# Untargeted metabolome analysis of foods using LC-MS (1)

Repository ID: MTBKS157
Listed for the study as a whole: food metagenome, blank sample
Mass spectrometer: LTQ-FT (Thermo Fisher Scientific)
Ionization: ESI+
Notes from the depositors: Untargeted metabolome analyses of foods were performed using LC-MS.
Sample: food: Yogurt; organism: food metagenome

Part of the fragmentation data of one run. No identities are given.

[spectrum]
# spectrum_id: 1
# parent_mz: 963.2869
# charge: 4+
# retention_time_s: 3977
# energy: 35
Ion m/z|Intensity
1853.3866|25.5
1880.1316|15.3
1924.4978|18.0
1941.8362|12.1
1950.2889|49.8
1955.6837|76.4
1958.6552|32.9
1964.0865|86.5
1969.7443|68.9
1984.9784|100.0
1987.0032|30.7
1988.0466|14.7
1993.0120|13.3
1996.1638|66.6

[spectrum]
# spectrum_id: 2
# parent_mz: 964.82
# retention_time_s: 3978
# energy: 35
Ion m/z|Intensity
577.8636|33.8
583.5466|20.6
673.5253|54.1
743.6473|19.7
764.0191|20.4
811.5319|27.6
863.4471|36.2
865.5732|18.3
906.6407|58.6
925.4033|48.6
935.0281|45.9
935.9680|20.3
941.9114|100.0
947.1123|25.3

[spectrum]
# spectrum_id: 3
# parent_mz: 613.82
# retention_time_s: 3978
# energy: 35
Ion m/z|Intensity
267.2543|12.0
309.0280|19.3
358.3266|10.2
422.1960|10.0
428.2554|9.8
472.7545|13.8
491.1487|35.2
534.6068|24.4
567.9872|26.1
569.3220|18.2
571.4355|27.6
578.2433|33.0
586.0439|14.1
595.3906|100.0

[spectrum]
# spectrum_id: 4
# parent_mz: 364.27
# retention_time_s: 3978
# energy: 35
Ion m/z|Intensity
113.0090|11.6
211.1731|7.5
245.0849|7.1
276.3335|9.6
295.2650|15.2
304.2357|9.8
305.0718|100.0
315.1311|19.5
322.8442|8.3
329.1988|6.0
332.9156|16.3
346.1810|52.1
347.2631|89.6
349.1353|9.0

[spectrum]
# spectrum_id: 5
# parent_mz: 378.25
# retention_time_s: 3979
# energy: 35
Ion m/z|Intensity
144.9984|42.2
159.1477|13.5
165.0679|13.7
178.8793|20.2
207.1240|16.4
228.2247|22.7
252.7322|12.4
304.2195|14.2
318.3801|12.5
329.2711|25.6
342.1317|29.6
343.1282|46.4
360.0951|65.6
361.2915|100.0

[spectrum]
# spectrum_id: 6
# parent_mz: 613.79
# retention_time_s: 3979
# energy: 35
Ion m/z|Intensity
195.1349|54.4
239.2866|68.6
351.3572|42.1
413.3802|60.2
441.3229|39.5
443.1684|50.8
463.4986|38.0
523.1542|59.4
558.9221|76.0
561.6863|75.6
575.3912|77.1
577.3984|73.7
595.4915|100.0
596.3198|85.2

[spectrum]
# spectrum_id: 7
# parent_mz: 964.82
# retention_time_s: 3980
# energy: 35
Ion m/z|Intensity
294.0648|42.8
673.4457|11.9
732.1342|16.7
793.6486|64.2
829.6669|21.4
834.1513|10.4
901.3123|100.0
920.4823|96.7
928.1418|9.6
934.6723|38.9
935.5253|25.2
937.3687|16.7
938.9141|10.4
946.9720|14.3

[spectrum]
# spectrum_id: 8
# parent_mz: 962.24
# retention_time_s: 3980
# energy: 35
Ion m/z|Intensity
308.1754|11.2
642.3715|100.0
889.3232|12.5

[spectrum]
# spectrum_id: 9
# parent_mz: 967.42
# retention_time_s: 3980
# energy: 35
Ion m/z|Intensity
339.1723|100.0
444.9442|36.5
500.4908|31.1
581.8172|25.1
595.6785|31.5
726.0413|61.6
804.8045|37.4
895.2775|72.6
921.3880|26.4

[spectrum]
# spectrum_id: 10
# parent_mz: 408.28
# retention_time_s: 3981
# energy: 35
Ion m/z|Intensity
117.1528|12.0
201.0430|23.3
235.0100|13.6
243.1425|24.7
253.1513|26.6
293.1028|11.8
309.1139|37.9
323.2992|22.0
341.2341|28.3
355.2613|12.2
363.2360|22.0
390.2574|100.0
391.2452|84.0
393.3996|15.9

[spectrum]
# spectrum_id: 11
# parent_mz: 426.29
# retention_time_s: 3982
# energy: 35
Ion m/z|Intensity
172.9277|20.1
208.7899|20.5
278.0579|18.9
310.0571|13.8
320.9333|18.1
327.2198|15.2
330.2949|13.4
335.3210|32.3
363.3289|16.8
370.3572|18.8
379.7216|13.3
408.2897|100.0
411.8773|55.3
416.8140|17.7

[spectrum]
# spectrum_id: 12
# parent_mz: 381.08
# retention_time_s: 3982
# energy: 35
Ion m/z|Intensity
143.9677|8.5
207.0040|5.3
279.1511|3.9
280.0430|5.4
293.3176|3.9
297.3607|4.2
300.3194|5.0
323.2682|6.2
329.1389|4.0
334.7778|8.4
339.0238|15.0
344.1618|7.5
363.1521|100.0
371.8056|3.9

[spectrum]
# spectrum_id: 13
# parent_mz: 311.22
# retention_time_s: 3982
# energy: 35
Ion m/z|Intensity
109.0768|5.7
125.0042|3.1
150.8490|2.5
154.9740|2.1
181.1490|3.4
195.0371|3.6
239.2963|3.4
251.2646|6.7
254.2033|2.1
275.2771|21.1
293.1272|100.0

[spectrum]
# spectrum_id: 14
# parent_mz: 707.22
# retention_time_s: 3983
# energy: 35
Ion m/z|Intensity
243.1839|7.2
273.8694|6.7
365.3055|100.0
365.9909|14.1
371.4252|12.0
453.3619|5.8
592.2806|8.7
599.1230|16.9
607.8464|4.9
621.5438|4.9
633.1898|11.8
689.2162|6.7
698.4916|19.9

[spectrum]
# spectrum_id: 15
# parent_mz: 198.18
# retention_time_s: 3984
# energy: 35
Ion m/z|Intensity
68.8783|33.4
81.0344|23.9
82.9892|85.0
95.0279|24.3
96.9386|100.0
107.0414|50.4
110.9588|27.0
121.0589|31.3
124.9690|32.9
128.0043|25.3
139.1175|21.4
156.0945|23.3
163.0396|25.7
180.0871|63.3

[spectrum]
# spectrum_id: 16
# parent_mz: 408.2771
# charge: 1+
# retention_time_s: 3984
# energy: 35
Ion m/z|Intensity
123.1301|13.8
303.6962|20.8
318.2715|10.8
341.3962|21.6
348.0395|14.9
351.0896|9.6
355.2728|22.0
362.2278|15.8
363.0963|31.8
372.8900|30.3
390.3121|97.1
391.3059|100.0
394.6681|14.3
399.7846|14.8

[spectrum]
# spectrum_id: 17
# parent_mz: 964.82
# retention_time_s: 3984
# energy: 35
Ion m/z|Intensity
712.5350|9.9
732.9636|36.2
797.1588|44.6
798.2437|100.0
844.0969|53.7
855.9495|12.2
868.2903|63.8
935.1524|28.2
936.9461|30.4

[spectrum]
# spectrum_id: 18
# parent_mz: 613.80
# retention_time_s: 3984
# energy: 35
Ion m/z|Intensity
283.2819|16.2
286.3244|26.7
337.0984|22.8
367.1255|11.7
455.2275|22.7
483.7042|12.7
517.2235|18.1
521.2110|25.8
534.5580|44.4
538.6487|35.3
577.2628|15.5
578.6913|9.3
582.2786|25.4
595.1783|100.0

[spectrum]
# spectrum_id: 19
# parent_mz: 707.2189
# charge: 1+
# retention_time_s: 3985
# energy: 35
Ion m/z|Intensity
340.0728|6.4
365.2205|100.0
515.4581|4.7
556.0078|23.4
561.0936|6.9
570.5597|11.3
580.3065|11.2
603.3422|30.1
625.4199|31.9
630.8929|6.0
646.2780|13.0
662.9661|56.3
678.6909|4.7
689.1867|40.5

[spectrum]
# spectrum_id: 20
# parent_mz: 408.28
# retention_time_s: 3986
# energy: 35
Ion m/z|Intensity
213.0535|17.7
278.0879|11.9
285.2225|22.9
294.1182|14.0
323.2012|18.3
328.9393|18.9
341.3192|39.0
355.3582|12.4
359.2739|22.9
362.3022|19.9
373.0930|19.0
384.9447|15.4
389.2857|15.7
391.2622|100.0

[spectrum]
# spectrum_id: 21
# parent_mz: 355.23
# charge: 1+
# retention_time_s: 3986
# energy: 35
Ion m/z|Intensity
200.9678|2.1
261.2331|2.4
269.2051|4.1
279.2880|2.1
294.1757|2.3
297.1490|2.2
313.8219|36.8
319.1644|3.7
331.3518|2.1
331.9817|3.5
337.2913|100.0

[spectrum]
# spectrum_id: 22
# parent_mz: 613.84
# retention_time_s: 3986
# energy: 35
Ion m/z|Intensity
287.2049|5.2
293.2688|8.5
420.8667|7.6
424.0886|7.2
442.8707|10.1
465.2767|14.7
472.3335|14.4
560.7586|12.9
567.5258|13.9
572.2939|13.0
577.1744|22.8
584.7853|18.8
595.2661|100.0
596.1981|13.0

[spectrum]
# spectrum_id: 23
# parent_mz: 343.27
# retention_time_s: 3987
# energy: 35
Ion m/z|Intensity
306.7770|2.1
325.3043|100.0

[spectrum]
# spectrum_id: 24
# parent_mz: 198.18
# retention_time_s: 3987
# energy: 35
Ion m/z|Intensity
80.9869|29.4
82.9513|61.7
92.8976|25.6
95.0521|26.4
97.0555|100.0
106.9333|50.3
109.0424|28.9
111.1066|28.8
114.0591|23.3
121.0090|31.5
128.0611|25.1
156.8773|22.6
163.0733|23.8
180.1208|31.2

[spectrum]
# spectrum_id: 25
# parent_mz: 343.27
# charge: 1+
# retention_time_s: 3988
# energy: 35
Ion m/z|Intensity
297.1901|2.4
307.1845|3.8
325.2304|100.0
326.2689|2.7

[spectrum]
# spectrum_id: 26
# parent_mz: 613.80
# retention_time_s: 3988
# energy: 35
Ion m/z|Intensity
291.1903|23.6
309.2929|27.1
330.9745|21.9
365.3784|20.5
440.0477|20.5
452.1968|46.3
467.1874|26.5
497.2535|18.5
513.6648|22.2
539.2824|24.8
577.9265|20.3
594.0951|31.1
595.5294|100.0
596.5018|31.5

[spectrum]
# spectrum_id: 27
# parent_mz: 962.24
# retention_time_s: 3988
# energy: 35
Ion m/z|Intensity
410.3496|98.4
460.4358|34.4
625.3907|44.9
845.8055|31.1
889.1202|100.0
898.9155|21.6
942.7434|52.8

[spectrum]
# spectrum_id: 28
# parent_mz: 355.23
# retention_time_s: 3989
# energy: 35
Ion m/z|Intensity
139.9313|4.3
203.0150|2.7
205.0546|4.7
207.0363|5.6
235.1892|3.9
261.1920|3.6
297.0607|7.7
301.3456|7.3
313.7598|23.8
319.3835|6.8
327.1993|2.9
331.7469|2.7
337.3524|100.0
338.7071|2.9

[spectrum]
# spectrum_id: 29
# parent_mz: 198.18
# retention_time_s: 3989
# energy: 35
Ion m/z|Intensity
68.9047|55.0
83.0098|75.1
85.0545|25.9
92.9783|42.9
97.0269|100.0
99.9504|25.1
107.0052|57.3
110.9887|36.4
113.8680|24.6
120.9644|48.3
124.9733|44.5
163.1463|38.2
180.1552|95.4
181.1339|33.2

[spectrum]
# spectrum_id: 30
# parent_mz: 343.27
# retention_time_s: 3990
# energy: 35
Ion m/z|Intensity
307.3197|4.0
325.3239|100.0

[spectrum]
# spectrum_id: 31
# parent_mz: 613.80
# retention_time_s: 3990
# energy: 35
Ion m/z|Intensity
333.1536|39.6
355.2357|50.3
369.0543|30.3
395.4601|66.1
468.8655|66.1
517.1808|58.5
537.8859|34.4
552.2648|86.1
559.1753|45.4
576.6628|36.5
591.6541|95.3
595.1487|100.0
596.6215|55.1
599.9662|34.4

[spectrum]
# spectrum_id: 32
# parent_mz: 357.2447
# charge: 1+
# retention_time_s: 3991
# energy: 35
Ion m/z|Intensity
245.1054|2.7
265.2712|5.8
299.8910|3.2
310.3247|6.8
320.9461|2.4
323.3471|22.8
341.2329|100.0
341.9768|3.8

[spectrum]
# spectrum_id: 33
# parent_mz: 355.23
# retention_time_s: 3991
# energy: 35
Ion m/z|Intensity
188.8703|4.0
199.1574|2.6
201.0739|3.1
235.2077|3.0
253.2454|3.7
267.0159|4.5
295.2469|3.2
309.3195|3.5
311.2096|2.8
313.8781|33.8
327.2022|4.9
329.0618|3.4
337.1826|100.0
337.9538|2.8

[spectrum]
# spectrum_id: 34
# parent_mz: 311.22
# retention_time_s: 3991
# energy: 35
Ion m/z|Intensity
176.9947|3.2
196.9482|2.7
211.0388|2.2
213.1261|5.7
229.1048|2.8
233.0428|3.6
265.1318|2.4
269.3034|2.5
270.1086|2.8
275.2411|11.8
283.2936|2.9
293.2558|100.0

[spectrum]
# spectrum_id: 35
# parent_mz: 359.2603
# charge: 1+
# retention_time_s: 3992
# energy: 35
Ion m/z|Intensity
251.2933|11.5
265.2482|4.5
271.2585|2.6
281.8359|2.2
292.0827|2.3
313.2725|2.3
323.3344|12.2
325.1815|2.3
328.3486|7.1
341.2450|100.0

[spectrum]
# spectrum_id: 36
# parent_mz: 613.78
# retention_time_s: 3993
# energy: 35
Ion m/z|Intensity
561.8890|100.0

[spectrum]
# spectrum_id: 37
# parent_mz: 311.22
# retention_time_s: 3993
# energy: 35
Ion m/z|Intensity
149.1540|2.7
171.0436|2.5
185.0970|2.2
197.0374|4.0
211.1775|3.5
234.8315|2.4
249.2821|3.1
252.9744|11.4
257.2598|3.0
265.2885|3.0
266.9448|3.2
275.3273|21.6
283.1519|4.1
293.1522|100.0

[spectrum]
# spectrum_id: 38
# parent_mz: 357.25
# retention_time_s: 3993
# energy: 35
Ion m/z|Intensity
311.2433|2.2
315.7357|2.7
321.3313|11.2
339.3196|100.0

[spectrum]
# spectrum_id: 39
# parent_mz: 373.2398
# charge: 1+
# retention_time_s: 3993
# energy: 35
Ion m/z|Intensity
201.1969|11.3
245.0060|17.2
275.1571|12.8
279.1455|28.3
280.9803|13.9
310.2683|12.6
310.9663|22.6
329.1676|13.5
332.2100|18.7
337.2885|80.7
338.3732|17.6
345.2353|19.6
354.7564|100.0
356.6827|11.6

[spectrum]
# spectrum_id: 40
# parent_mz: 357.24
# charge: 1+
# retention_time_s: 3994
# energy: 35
Ion m/z|Intensity
245.0610|3.4
297.0110|2.1
311.0124|2.3
321.2698|11.2
339.2445|100.0
345.6773|2.1

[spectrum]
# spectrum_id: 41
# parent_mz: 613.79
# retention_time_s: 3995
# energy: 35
Ion m/z|Intensity
309.0020|38.2
393.4163|27.1
407.3054|21.8
512.4012|26.1
559.5086|24.3
563.7075|22.0
566.8725|68.8
569.5751|50.9
577.2503|100.0
578.0759|68.8
595.3262|66.7
596.1199|100.0
596.8842|25.1
604.8740|35.8

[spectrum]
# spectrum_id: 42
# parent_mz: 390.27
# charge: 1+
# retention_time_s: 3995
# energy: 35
Ion m/z|Intensity
179.0871|3.6
211.2292|2.8
227.1863|4.4
290.3056|9.8
298.1453|3.5
308.9775|3.0
313.1252|8.4
323.2466|8.2
327.1132|5.7
341.3286|100.0
354.9422|36.2
359.1458|13.5
371.8152|10.6
373.0761|10.4

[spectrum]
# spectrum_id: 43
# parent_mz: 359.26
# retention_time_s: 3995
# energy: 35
Ion m/z|Intensity
129.1202|2.1
145.1542|2.1
159.1167|4.9
205.0360|4.3
212.1200|3.5
273.2355|4.2
292.0066|3.1
305.1213|9.6
309.8619|5.4
323.3080|12.4
327.6603|4.4
331.0820|5.2
341.2182|100.0
342.1477|5.5

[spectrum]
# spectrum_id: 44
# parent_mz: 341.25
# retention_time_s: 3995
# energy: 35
Ion m/z|Intensity
247.2358|2.3
266.9715|2.6
323.2719|100.0

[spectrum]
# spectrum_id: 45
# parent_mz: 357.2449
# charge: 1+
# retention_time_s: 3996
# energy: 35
Ion m/z|Intensity
202.7862|2.2
321.2036|7.3
339.3421|100.0

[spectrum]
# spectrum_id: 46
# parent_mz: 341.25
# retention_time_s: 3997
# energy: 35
Ion m/z|Intensity
132.9940|4.4
186.8204|2.8
214.7744|2.2
231.2079|2.3
248.8668|2.3
253.1499|2.3
284.8251|4.8
305.2972|7.3
323.3544|100.0
330.0807|5.6
332.2475|3.1

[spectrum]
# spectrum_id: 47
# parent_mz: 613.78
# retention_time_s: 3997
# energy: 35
Ion m/z|Intensity
221.2486|100.0
270.7892|37.8
367.2587|30.7
368.9884|51.5
455.1860|36.7
541.3767|38.3
542.1690|40.2
542.7849|39.8
546.7119|88.8
548.9820|30.9
571.4080|41.7
574.8558|31.7
595.1981|68.5
596.2297|92.0

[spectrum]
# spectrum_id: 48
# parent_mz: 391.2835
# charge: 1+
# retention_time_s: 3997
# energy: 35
Ion m/z|Intensity
144.9198|27.8
148.8789|70.7
150.1414|69.9
166.9694|45.5
167.8848|36.0
171.1300|31.6
187.1901|27.5
207.1925|26.0
261.0808|89.0
279.1219|44.6
280.0410|61.4
343.3053|62.0
361.2099|25.3
374.4585|100.0

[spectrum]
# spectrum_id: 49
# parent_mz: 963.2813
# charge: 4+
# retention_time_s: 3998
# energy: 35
Ion m/z|Intensity
934.1520|39.6
1137.3350|36.3
1207.4843|78.8
1849.6086|27.9
1916.4279|33.9
1919.3778|29.7
1935.9520|27.8
1956.3444|32.2
1961.7961|28.0
1963.9275|42.8
1965.9895|100.0
1980.4645|57.5
1995.3698|29.8
1997.9164|31.7

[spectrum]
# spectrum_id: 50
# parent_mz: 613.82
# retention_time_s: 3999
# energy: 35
Ion m/z|Intensity
345.8602|21.7
369.1194|20.9
397.4750|17.3
427.5160|8.0
437.0945|26.9
517.4621|10.2
521.3095|23.3
525.3910|16.1
553.3177|35.9
569.2995|49.4
571.3723|26.1
577.4979|10.7
583.3130|13.5
595.6287|100.0

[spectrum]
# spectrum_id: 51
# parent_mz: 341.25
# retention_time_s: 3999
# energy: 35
Ion m/z|Intensity
123.0930|2.1
164.9121|2.2
191.1889|2.9
231.0409|3.8
299.0397|2.3
305.3478|3.6
323.2628|100.0

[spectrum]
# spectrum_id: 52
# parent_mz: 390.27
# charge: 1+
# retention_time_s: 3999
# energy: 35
Ion m/z|Intensity
138.8988|3.0
149.1503|3.6
245.1322|3.2
274.2529|4.2
305.1492|3.2
326.9421|7.3
341.2275|100.0
342.1693|5.1
344.1684|3.8
349.2528|3.2
355.3085|31.5
359.1773|11.8
372.2564|11.0
373.1848|21.0

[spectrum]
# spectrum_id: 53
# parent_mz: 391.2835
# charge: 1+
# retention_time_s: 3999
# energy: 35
Ion m/z|Intensity
148.9358|71.8
150.0195|47.7
166.9743|20.8
175.2125|10.1
259.2071|10.7
261.3303|16.1
274.1078|11.3
279.0228|37.6
279.9835|100.0
351.1689|9.9
361.4102|17.4
372.2321|11.7
374.3196|70.9
375.3803|33.4

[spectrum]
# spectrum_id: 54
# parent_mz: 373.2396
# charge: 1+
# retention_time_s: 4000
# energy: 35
Ion m/z|Intensity
147.0393|6.4
158.9440|4.6
183.1506|10.5
196.9507|5.1
229.2559|6.0
273.1236|6.4
279.0108|13.0
310.0613|4.6
317.3858|5.0
324.3891|8.7
332.1972|9.2
337.1991|7.1
345.3522|7.3
355.2479|100.0

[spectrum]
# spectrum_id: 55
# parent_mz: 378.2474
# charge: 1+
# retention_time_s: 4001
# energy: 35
Ion m/z|Intensity
121.1601|11.7
144.9015|18.3
151.1341|12.7
163.0508|29.1
165.1007|25.3
181.1849|15.1
212.9901|13.2
289.0931|48.7
303.1126|10.6
318.2749|12.6
324.2302|10.8
343.2958|30.6
360.2610|100.0
361.1939|86.2

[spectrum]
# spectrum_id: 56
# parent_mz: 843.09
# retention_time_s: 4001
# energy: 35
Ion m/z|Intensity
424.6974|11.3
553.9942|78.0
620.8128|40.4
653.9811|11.3
668.7735|28.0
683.3957|43.4
688.2597|51.2
711.5994|32.9
724.1987|23.2
754.5700|26.5
811.4092|22.3
824.2291|38.7
828.1735|100.0

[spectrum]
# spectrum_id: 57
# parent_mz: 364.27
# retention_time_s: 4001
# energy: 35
Ion m/z|Intensity
127.0932|23.3
172.9856|33.1
237.2801|24.6
245.1117|31.6
253.2336|45.1
261.2341|23.2
280.9255|40.7
300.9237|24.8
305.1150|89.0
307.2101|28.6
329.0844|26.4
345.8050|37.6
347.1839|100.0
355.2200|78.9

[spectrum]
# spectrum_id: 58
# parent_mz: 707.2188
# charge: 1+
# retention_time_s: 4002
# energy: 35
Ion m/z|Intensity
200.9597|7.6
365.1814|100.0
520.9871|31.6
689.1331|25.8

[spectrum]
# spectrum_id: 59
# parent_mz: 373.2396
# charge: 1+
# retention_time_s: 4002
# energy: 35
Ion m/z|Intensity
172.9510|6.1
175.0479|3.6
208.9480|3.8
229.2775|3.1
273.0736|3.6
279.3014|10.3
281.2931|4.9
295.3015|3.7
337.3100|8.4
342.1504|4.9
345.7801|3.0
353.0175|3.6
355.1692|100.0
356.2310|6.9

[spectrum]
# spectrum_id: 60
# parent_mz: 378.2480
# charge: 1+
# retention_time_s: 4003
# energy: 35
Ion m/z|Intensity
135.0972|19.7
136.9996|20.8
144.8135|29.2
148.9408|11.2
157.0397|15.4
168.9845|26.5
207.0361|14.8
250.2730|18.9
289.1476|15.3
318.1381|11.2
329.3025|43.1
343.2342|17.4
360.1229|73.9
361.2027|100.0
